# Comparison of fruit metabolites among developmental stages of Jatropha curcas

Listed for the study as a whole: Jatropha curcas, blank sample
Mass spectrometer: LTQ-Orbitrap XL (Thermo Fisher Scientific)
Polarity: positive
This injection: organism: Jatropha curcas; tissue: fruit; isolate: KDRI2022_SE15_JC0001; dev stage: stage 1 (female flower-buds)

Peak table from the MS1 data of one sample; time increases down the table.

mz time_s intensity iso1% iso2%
818.411 2039 1.8e5 - -
1139.651 2039 1.2e5 - -
435.237 2041 5.1e5 25 -
275.200 2041 1.3e5 - -
397.258 2043 7.8e5 24 2
343.211 2047 1.1e5 22 -
355.247 2049 5.9e5 22 -
349.237 2049 8.9e4 18 -
205.143 2051 3.3e5 11 -
227.125 2052 8.5e4 - -
477.284 2054 2.4e5 29 -
495.294 2054 1.6e5 26 -
535.287 2054 1.3e5 28 -
540.946 2056 6.5e5 54 -
530.332 2056 2.2e5 31 -
316.284 2058 3.1e5 17 -
329.232 2064 6.1e5 19 -
293.211 2064 3.1e5 16 -
346.258 2064 2.0e5 20 -
351.214 2065 2.5e5 19 -
567.313 2065 8.3e4 33 -
552.329 2069 4.3e5 31 4
534.318 2071 5.5e5 31 4
343.295 2073 1.3e5 21 -
706.139 2077 1.8e5 36 -
324.216 2079 7.6e5 19 -
418.243 2086 1.0e5 - -
452.276 2088 5.4e5 24 -
230.248 2088 3.4e5 15 -
337.273 2088 2.8e5 25 -
171.149 2088 2.6e5 - -
457.232 2088 1.3e5 23 -
1140.654 2088 9.3e4 - -
349.198 2091 1.0e5 17 -
251.200 2093 4.6e5 18 -
269.211 2093 3.8e5 18 -
304.248 2093 1.0e5 - -
417.239 2097 4.2e5 - -
431.219 2097 1.3e5 23 -
869.493 2097 8.6e4 - -
199.133 2102 2.6e5 12 -
1118.721 2102 1.7e5 - -
331.187 2102 1.0e5 21 -
291.195 2104 3.9e5 - -
228.268 2104 2.1e5 18 -
309.206 2108 2.4e5 22 -
487.341 2110 4.4e5 33 5
505.351 2110 1.8e5 34 -
469.330 2110 1.3e5 36 -
325.200 2112 1.4e5 24 -
342.227 2112 9.9e4 12 -
232.122 2113 1.7e5 25 -
167.078 2113 1.5e5 20 -
146.564 2113 1.0e5 - -
347.182 2113 9.9e4 17 -
967.598 2115 1.2e5 43 20
149.132 2115 1.1e5 - -
308.094 2115 9.4e4 12 -
1123.677 2117 5.4e5 63 -
545.943 2117 1.1e5 86 -
395.242 2128 8.9e4 22 -
509.287 2132 9.9e4 30 -
250.177 2138 8.1e4 14 -
342.227 2140 1.2e5 19 -
325.201 2142 1.3e5 20 -
347.183 2142 1.2e5 19 -
540.612 2152 7.4e5 - -
235.185 2154 8.9e4 - -
207.138 2156 3.3e5 - -
1021.646 2156 1.3e5 70 25
483.310 2157 1.1e5 36 -
405.263 2161 4.6e5 22 -
294.264 2170 5.5e5 16 -
287.162 2170 3.4e5 16 7
115.112 2170 8.7e4 - -
280.248 2172 4.7e5 14 -
173.154 2172 2.4e5 14 -
326.703 2172 1.5e5 44 -
1055.598 2172 1.1e5 114 -
739.572 2172 8.9e4 38 -
491.373 2174 5.7e5 35 5
533.420 2174 4.4e5 35 5
419.331 2174 3.5e5 36 -
925.616 2174 1.9e5 56 20
425.341 2174 1.8e5 32 -
514.389 2174 1.1e5 36 -
407.331 2174 8.9e4 31 -
953.620 2176 7.9e4 40 -
801.588 2177 4.1e5 54 14
353.232 2177 2.7e5 23 -
799.572 2177 1.2e5 45 -
293.211 2179 8.0e5 18 -
877.546 2179 2.5e5 56 15
333.203 2179 2.3e5 19 -
349.177 2179 1.2e5 - -
342.264 2179 8.5e4 - -
275.200 2181 4.4e5 18 -
1167.740 2181 3.9e5 65 26
719.376 2181 1.3e5 34 -
714.421 2181 1.3e5 38 -
